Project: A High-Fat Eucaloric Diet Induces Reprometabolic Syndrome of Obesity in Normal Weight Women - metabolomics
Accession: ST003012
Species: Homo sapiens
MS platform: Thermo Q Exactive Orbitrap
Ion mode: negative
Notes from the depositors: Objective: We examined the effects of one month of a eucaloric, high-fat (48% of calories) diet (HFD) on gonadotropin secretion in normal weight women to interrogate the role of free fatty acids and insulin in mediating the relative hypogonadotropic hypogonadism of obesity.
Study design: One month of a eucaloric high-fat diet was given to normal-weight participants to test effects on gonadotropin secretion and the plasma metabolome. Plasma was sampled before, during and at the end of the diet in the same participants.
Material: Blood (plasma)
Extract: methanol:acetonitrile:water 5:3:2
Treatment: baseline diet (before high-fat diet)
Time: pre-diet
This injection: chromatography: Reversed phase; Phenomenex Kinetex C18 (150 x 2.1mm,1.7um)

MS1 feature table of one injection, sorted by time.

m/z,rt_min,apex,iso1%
359.084,2.19,1.3e5,-
187.098,2.19,5.9e4,-
253.181,2.20,1.5e5,-
505.160,2.20,1.2e5,-
389.257,2.20,5.3e4,-
200.057,2.20,5.2e4,-
249.150,2.20,4.4e4,-
467.252,2.20,8.4e4,-
339.236,2.20,7.9e4,-
329.234,2.20,5.4e4,-
340.204,2.20,4.4e4,-
817.580,2.21,1.4e5,-
843.591,2.21,6.1e4,-
868.603,2.21,6.0e4,-
445.369,2.21,6.0e4,-
241.181,2.22,2.4e5,-
504.164,2.22,2.3e5,-
449.295,2.22,2.2e5,-
611.405,2.22,2.0e5,45
255.197,2.22,1.8e5,-
315.254,2.22,1.4e5,-
491.144,2.22,1.1e5,-
390.277,2.22,1.1e5,-
421.300,2.22,1.1e5,-
653.359,2.22,9.4e4,-
587.239,2.22,8.9e4,-
531.249,2.22,7.8e4,-
375.319,2.22,6.9e4,-
323.223,2.22,6.5e4,-
223.028,2.22,6.2e4,-
701.534,2.22,6.2e4,-
381.196,2.22,6.1e4,-
391.271,2.22,5.3e4,-
361.242,2.22,5.2e4,-
647.206,2.22,5.0e4,-
158.975,2.22,5.0e4,-
201.906,2.22,4.9e4,-
239.165,2.22,4.9e4,-
755.427,2.22,4.9e4,-
551.363,2.22,4.9e4,-
418.344,2.22,4.4e4,-
535.407,2.22,8.8e4,-
785.671,2.22,5.3e4,-
299.223,2.23,9.0e4,-
437.292,2.23,6.2e4,-
285.186,2.23,6.1e4,-
501.435,2.24,1.6e5,-
239.126,2.24,1.6e5,-
453.322,2.24,1.3e5,-
579.412,2.24,1.0e5,-
745.559,2.24,7.0e4,-
146.965,2.24,3.9e4,-
477.344,2.24,2.1e5,-
341.174,2.24,1.9e5,-
353.208,2.24,1.5e5,-
367.225,2.24,1.2e5,-
389.336,2.24,1.1e5,-
253.142,2.24,9.3e4,-
450.297,2.24,8.5e4,-
221.154,2.24,6.5e4,-
481.354,2.24,6.5e4,-
313.181,2.24,6.3e4,-
795.576,2.24,5.5e4,-
93.399,2.24,4.1e4,-
243.197,2.25,2.4e5,-
295.228,2.25,1.2e5,-
545.264,2.25,1.2e5,36
368.218,2.25,1.0e5,-
227.201,2.25,2.0e5,-
237.150,2.25,1.1e5,-
612.385,2.25,5.0e4,-
253.181,2.27,8.6e4,-
363.255,2.27,7.9e4,-
536.381,2.27,5.5e4,-
119.035,2.28,9.7e4,-
137.071,2.28,9.4e4,-
249.090,2.28,8.6e4,-
231.089,2.28,5.9e4,-
365.343,2.28,6.0e4,-
431.319,2.29,9.9e4,-
148.087,2.29,7.9e4,-
213.078,2.29,7.2e4,-
124.058,2.29,7.1e4,-
221.104,2.29,6.5e4,-
217.084,2.29,6.2e4,-
135.075,2.29,5.6e4,-
218.068,2.29,5.4e4,-
139.061,2.29,5.2e4,-
233.155,2.29,3.7e5,-
267.197,2.29,5.1e4,-
429.302,2.30,8.5e4,-
229.121,2.30,8.5e4,-
270.111,2.30,4.5e4,-
313.239,2.30,2.2e5,-
149.008,2.30,1.6e5,-
427.182,2.30,1.4e5,-
343.171,2.30,8.0e4,-
325.239,2.30,7.3e4,-
418.344,2.30,4.7e4,-
166.040,2.31,3.1e5,-
387.098,2.31,1.2e5,-
135.944,2.31,4.2e4,-
528.256,2.31,3.8e4,-
84.020,2.32,4.3e4,-
297.244,2.33,3.2e5,24
92.032,2.33,1.1e5,-
339.254,2.33,6.4e4,-
169.061,2.33,5.6e4,-
77.013,2.33,5.2e4,-
111.055,2.33,1.8e5,-
112.050,2.33,1.4e5,-
168.077,2.33,6.9e4,-
93.027,2.33,6.8e4,-
246.100,2.33,5.4e4,-
125.071,2.33,5.2e4,-
187.062,2.34,3.0e5,-
133.059,2.34,2.4e5,-
164.082,2.34,2.2e5,-
115.029,2.34,2.1e5,-
67.029,2.34,2.0e5,-
176.093,2.34,1.8e5,-
251.105,2.34,1.7e5,-
172.070,2.34,1.7e5,-
229.084,2.34,1.5e5,-
175.098,2.34,1.5e5,-
226.110,2.34,1.3e5,-
125.054,2.34,1.2e5,-
283.228,2.34,1.2e5,-
199.081,2.34,1.1e5,-
151.070,2.34,9.4e4,-
181.051,2.34,8.9e4,-
199.062,2.34,8.8e4,-
217.084,2.34,8.0e4,-
158.035,2.34,7.5e4,-
119.048,2.34,7.5e4,-
258.100,2.34,6.8e4,-
545.210,2.34,6.4e4,-
439.256,2.34,6.2e4,-
135.038,2.34,5.6e4,-
177.041,2.34,5.6e4,-
781.519,2.34,4.8e4,-
197.083,2.34,1.8e5,-
106.036,2.34,1.4e5,-
145.059,2.34,9.6e4,-
120.043,2.34,9.1e4,-
149.054,2.34,9.0e4,-
217.073,2.34,8.1e4,-
172.051,2.34,7.9e4,-
163.098,2.34,7.7e4,-
269.116,2.34,7.5e4,-
137.082,2.34,6.9e4,-
190.109,2.34,6.7e4,-
97.003,2.34,6.4e4,-
467.233,2.35,2.8e5,30
250.145,2.36,3.8e5,-
701.535,2.36,5.3e4,-
495.318,2.37,6.2e4,-
135.944,2.37,5.1e4,-
126.030,2.37,7.8e4,-
72.992,2.37,6.6e4,-
94.979,2.37,5.8e4,-
211.170,2.38,3.8e5,-
218.068,2.38,5.3e4,-
129.029,2.38,5.0e4,-
81.044,2.39,2.2e5,-
108.038,2.39,1.4e5,-
785.671,2.39,8.8e4,-
135.038,2.39,7.4e4,-
677.449,2.39,7.2e4,-
162.086,2.39,7.0e4,-
231.089,2.39,6.6e4,-
84.020,2.39,5.2e4,-
257.212,2.39,1.9e5,-
481.354,2.39,9.1e4,-
297.047,2.39,8.1e4,-
595.495,2.39,7.1e4,-
528.256,2.39,5.8e4,-
125.071,2.39,5.4e4,-
231.100,2.40,8.8e4,-
139.061,2.40,6.5e4,-
293.127,2.40,6.3e4,-
197.057,2.40,6.2e4,-
177.041,2.40,6.1e4,-
127.014,2.40,4.8e4,-
249.186,2.40,1.5e5,-
112.998,2.40,6.6e4,-
527.201,2.40,5.2e4,-
529.466,2.41,1.7e5,-
607.444,2.41,1.2e5,-
267.158,2.41,9.6e4,-
275.202,2.42,1.2e5,-
431.320,2.42,4.8e4,-
299.259,2.42,2.6e5,-
361.278,2.43,1.5e5,-
463.344,2.43,1.1e5,-
382.333,2.43,1.0e5,-
375.274,2.43,6.2e4,-
236.094,2.43,5.5e4,-
471.264,2.43,2.5e5,-
470.286,2.43,2.0e5,-
